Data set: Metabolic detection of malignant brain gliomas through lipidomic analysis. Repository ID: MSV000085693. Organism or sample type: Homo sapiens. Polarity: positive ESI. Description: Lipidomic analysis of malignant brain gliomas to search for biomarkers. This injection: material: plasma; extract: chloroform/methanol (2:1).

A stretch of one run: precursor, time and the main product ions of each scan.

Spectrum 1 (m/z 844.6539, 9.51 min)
"86.0971","18"|"91.9296","3"|"124.9999","7"|"184.0735","100"|"786.6022","20"|"787.5989","5"

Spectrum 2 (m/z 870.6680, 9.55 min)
"86.0971","13"|"125.0001","6"|"184.0735","100"|"185.0770","3"|"812.6168","20"|"813.6200","7"

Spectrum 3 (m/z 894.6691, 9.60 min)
"81.0705","3"|"86.0971","23"|"125.0001","11"|"146.9819","13"|"184.0736","100"|"834.5883","4"|"835.5858","4"|"836.6151","21"|"837.6151","7"

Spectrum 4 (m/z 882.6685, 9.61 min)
"86.0971","16"|"125.0001","8"|"184.0735","100"|"185.0774","3"|"824.6169","21"|"825.6196","7"

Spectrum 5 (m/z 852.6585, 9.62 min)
"60.0815","3"|"86.0971","26"|"124.9999","7"|"184.0735","100"|"185.0768","4"|"794.6054","20"|"795.6121","8"

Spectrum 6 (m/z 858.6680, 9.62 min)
"60.0816","3"|"86.0971","18"|"125.0001","8"|"146.9819","4"|"184.0735","100"|"185.0770","4"|"800.6171","17"|"801.6209","6"

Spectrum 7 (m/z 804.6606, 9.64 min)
"60.0816","3"|"86.0971","14"|"125.0001","7"|"184.0735","100"|"185.0770","5"|"746.6057","16"|"747.6091","5"

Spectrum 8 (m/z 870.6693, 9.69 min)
"86.0970","15"|"125.0001","8"|"184.0733","100"|"185.0767","3"|"812.6158","20"|"813.6191","6"

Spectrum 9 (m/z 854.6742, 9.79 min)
"60.0816","3"|"86.0971","17"|"125.0001","9"|"184.0734","100"|"185.0770","3"|"796.6210","19"|"797.6233","6"

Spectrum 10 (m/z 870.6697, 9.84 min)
"86.0971","14"|"124.9999","8"|"184.0735","100"|"185.0770","2"|"812.6160","21"|"813.6205","6"

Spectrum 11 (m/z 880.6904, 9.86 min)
"86.0971","15"|"125.0001","8"|"184.0735","100"|"185.0769","3"|"822.6384","20"|"823.6396","8"

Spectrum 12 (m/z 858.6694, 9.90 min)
"60.0816","3"|"86.0970","17"|"125.0001","8"|"184.0735","100"|"185.0770","3"|"800.6169","22"|"801.6184","6"

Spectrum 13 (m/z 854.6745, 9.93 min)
"60.0816","3"|"86.0970","14"|"125.0002","7"|"184.0735","100"|"185.0774","2"|"796.6221","17"|"797.6242","6"

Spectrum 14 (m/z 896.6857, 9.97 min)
"86.0971","17"|"125.0001","10"|"184.0735","100"|"185.0771","3"|"838.6320","21"|"839.6357","8"

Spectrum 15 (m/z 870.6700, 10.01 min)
"86.0971","16"|"125.0001","9"|"184.0735","100"|"185.0770","3"|"812.6163","20"|"813.6188","7"

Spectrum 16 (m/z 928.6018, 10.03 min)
"67.0550","3"|"71.0861","3"|"81.0704","4"|"86.0971","35"|"91.0545","4"|"95.0859","4"|"96.8931","3"|"146.9820","73"|"184.0735","5"|"655.5633","5"|"656.5691","3"|"664.0600","2"|"677.5485","23"|"678.5494","14"|"801.5323","10"|"807.5352","4"|"860.6148","100"|"861.6152","33"

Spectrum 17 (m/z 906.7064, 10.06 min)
"86.0971","15"|"125.0002","11"|"184.0736","100"|"185.0774","3"|"848.6531","22"|"849.6570","10"

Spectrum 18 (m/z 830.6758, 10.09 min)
"60.0816","3"|"86.0971","15"|"104.1075","2"|"125.0001","8"|"184.0735","100"|"185.0772","4"|"772.6216","19"|"773.6267","4"

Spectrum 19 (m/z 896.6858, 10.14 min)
"86.0970","16"|"125.0000","8"|"184.0734","100"|"838.6342","23"|"839.6306","10"

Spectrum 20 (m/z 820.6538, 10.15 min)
"60.0817","3"|"86.0971","18"|"125.0001","8"|"184.0735","100"|"185.0773","3"|"762.6013","19"|"763.6066","6"

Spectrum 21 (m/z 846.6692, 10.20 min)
"60.0816","3"|"86.0971","15"|"125.0001","8"|"184.0735","100"|"185.0770","4"|"788.6163","16"|"789.6203","5"

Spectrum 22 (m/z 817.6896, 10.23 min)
"60.0816","3"|"86.0971","14"|"125.0001","8"|"184.0734","100"|"185.0772","2"|"759.6380","10"|"760.6426","3"

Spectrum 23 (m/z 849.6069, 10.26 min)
"60.0816","3"|"71.0739","3"|"86.0971","26"|"87.1004","4"|"104.1075","2"|"125.0002","9"|"146.9820","7"|"184.0735","100"|"185.0771","18"|"186.0779","9"|"598.5539","15"|"599.5562","4"|"722.5452","6"|"781.6190","22"|"782.6201","6"|"789.6123","2"|"790.6230","15"|"791.6263","5"

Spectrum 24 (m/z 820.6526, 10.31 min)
"60.0816","2"|"86.0970","15"|"125.0001","7"|"184.0735","100"|"185.0768","6"|"762.6007","17"|"763.6021","4"

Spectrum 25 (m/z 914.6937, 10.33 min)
"86.0971","20"|"125.0001","9"|"184.0736","100"|"185.0770","3"|"856.6432","26"|"857.6472","11"

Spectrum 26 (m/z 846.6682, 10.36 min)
"60.0816","3"|"86.0971","14"|"125.0001","8"|"184.0735","100"|"185.0769","2"|"788.6169","16"|"789.6198","5"

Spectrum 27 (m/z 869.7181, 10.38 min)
"86.0971","15"|"125.0002","9"|"184.0735","100"|"185.0770","3"|"811.6691","12"|"812.6724","4"

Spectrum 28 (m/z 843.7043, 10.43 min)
"60.0816","2"|"86.0970","14"|"125.0001","8"|"184.0734","100"|"185.0771","2"|"785.6536","11"|"786.6565","3"

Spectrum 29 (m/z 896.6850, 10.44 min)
"86.0971","16"|"125.0001","9"|"184.0735","100"|"185.0770","3"|"838.6321","20"|"839.6357","8"

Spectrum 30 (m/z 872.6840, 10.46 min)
"86.0971","16"|"125.0001","8"|"184.0735","100"|"185.0769","2"|"814.6323","19"|"815.6378","6"

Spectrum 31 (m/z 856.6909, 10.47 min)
"60.0817","3"|"86.0971","17"|"125.0001","9"|"184.0735","100"|"185.0775","5"|"798.6387","15"|"799.6400","6"

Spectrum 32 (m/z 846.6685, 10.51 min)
"60.0816","3"|"86.0971","17"|"125.0001","9"|"184.0735","100"|"185.0771","3"|"788.6171","14"|"789.6200","5"

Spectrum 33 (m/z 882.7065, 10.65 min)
"86.0971","15"|"125.0000","9"|"184.0734","100"|"185.0772","4"|"824.6531","20"|"825.6570","8"

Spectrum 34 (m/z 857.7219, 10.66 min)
"60.0816","3"|"86.0971","17"|"125.0001","8"|"184.0734","100"|"185.0771","3"|"799.6683","11"|"800.6724","4"

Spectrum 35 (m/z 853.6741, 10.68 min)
"60.0816","3"|"71.0737","2"|"86.0971","47"|"125.0001","10"|"146.9817","28"|"184.0735","100"|"185.0771","2"|"544.3399","9"|"612.5679","15"|"613.5716","2"|"670.6091","37"|"671.6125","11"|"736.5587","3"|"794.6102","12"|"795.6306","16"|"796.6444","9"|"822.6134","2"|"853.6774","43"

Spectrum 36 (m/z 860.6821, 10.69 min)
"60.0816","3"|"86.0971","16"|"125.0001","8"|"184.0735","100"|"185.0771","3"|"802.6324","22"|"803.6348","6"

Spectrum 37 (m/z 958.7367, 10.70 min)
"86.0970","17"|"125.0000","10"|"184.0734","100"|"185.0768","3"|"900.6833","26"|"901.6896","11"

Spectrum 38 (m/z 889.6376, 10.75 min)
"67.0551","3"|"71.0737","5"|"81.0705","3"|"86.0971","38"|"95.0860","3"|"146.9819","33"|"184.0735","24"|"378.3737","3"|"638.5850","71"|"639.5885","21"|"762.5776","19"|"763.5795","7"|"821.6505","100"|"822.6536","34"|"889.6445","6"

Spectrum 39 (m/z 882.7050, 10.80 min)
"86.0971","14"|"125.0001","8"|"184.0735","100"|"185.0766","3"|"824.6525","19"|"825.6545","7"

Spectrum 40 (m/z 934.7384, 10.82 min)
"86.0971","18"|"125.0001","10"|"184.0734","100"|"185.0769","3"|"876.6843","24"|"877.6878","8"

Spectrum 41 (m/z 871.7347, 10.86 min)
"86.0971","14"|"125.0001","8"|"184.0734","100"|"185.0770","3"|"813.6848","11"|"814.6875","4"

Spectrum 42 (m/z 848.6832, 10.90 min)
"60.0816","3"|"86.0971","13"|"87.1005","2"|"125.0002","7"|"184.0735","100"|"185.0770","15"|"186.0781","6"|"662.6132","3"|"663.6161","2"|"789.6771","6"|"790.6345","9"|"791.6326","2"

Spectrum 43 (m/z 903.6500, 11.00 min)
"67.0549","3"|"71.0737","5"|"86.0971","43"|"95.0860","3"|"104.1074","2"|"125.0002","12"|"146.9818","22"|"184.0735","100"|"185.0769","9"|"186.0781","2"|"652.6003","52"|"653.6030","16"|"776.5930","16"|"777.6009","5"|"835.6661","77"|"836.6708","23"|"844.6740","4"

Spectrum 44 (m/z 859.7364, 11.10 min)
"60.0816","3"|"86.0971","14"|"125.0001","8"|"184.0734","100"|"185.0770","3"|"801.6846","12"|"802.6872","4"

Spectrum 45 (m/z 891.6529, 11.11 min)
"71.0737","6"|"86.0971","33"|"125.0002","5"|"146.9817","29"|"184.0735","49"|"640.6002","64"|"641.6027","20"|"764.5937","20"|"765.5937","7"|"823.6659","100"|"824.6697","35"

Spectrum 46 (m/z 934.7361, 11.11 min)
"86.0971","19"|"125.0002","11"|"184.0736","100"|"185.0769","3"|"544.3398","3"|"655.4951","4"|"876.6844","23"|"877.6893","12"

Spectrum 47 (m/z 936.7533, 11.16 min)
"86.0971","18"|"125.0001","10"|"184.0735","100"|"185.0769","3"|"878.7004","28"|"879.7026","9"

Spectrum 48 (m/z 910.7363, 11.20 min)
"67.0550","4"|"81.0706","4"|"86.0971","14"|"91.0548","2"|"93.0703","3"|"95.0860","4"|"104.1073","2"|"109.1016","2"|"125.0002","10"|"184.0735","100"|"185.0765","2"|"335.2195","3"|"614.4838","2"|"852.6843","23"|"853.6848","8"

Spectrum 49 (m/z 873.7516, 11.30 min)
"86.0971","14"|"125.0002","9"|"184.0735","100"|"185.0772","3"|"815.7007","14"|"816.7050","5"

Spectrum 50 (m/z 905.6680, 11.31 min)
"71.0737","4"|"86.0971","31"|"125.0001","12"|"146.9821","13"|"184.0736","100"|"185.0772","6"|"654.6166","29"|"655.6199","6"|"778.6126","10"|"779.6076","2"|"837.6829","44"|"838.6860","15"

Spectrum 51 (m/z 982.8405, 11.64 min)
"69.0708","2"|"81.0705","3"|"83.0862","3"|"88.1127","100"|"89.1160","3"|"95.0862","5"|"109.1017","3"|"282.2793","23"|"283.2828","2"|"308.2949","34"|"309.2987","4"|"310.3103","6"|"577.5191","14"|"578.5239","3"|"603.5342","7"

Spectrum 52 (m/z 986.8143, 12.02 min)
"81.0706","3"|"88.1127","100"|"89.1159","3"|"95.0861","2"|"109.0651","2"|"165.1274","5"|"291.2321","7"|"292.2361","2"|"347.2586","3"|"677.4753","4"|"678.4787","3"

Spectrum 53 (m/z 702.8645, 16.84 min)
"73.0291","4"|"90.9771","90"|"91.9360","7"|"158.9638","53"|"226.9512","100"|"294.9387","4"|"303.7771","4"|"362.9272","24"|"430.9163","30"|"640.9865","4"

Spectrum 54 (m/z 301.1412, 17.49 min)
"74.0972","17"|"106.0659","17"|"164.9195","7"|"298.8893","4"|"301.1417","100"
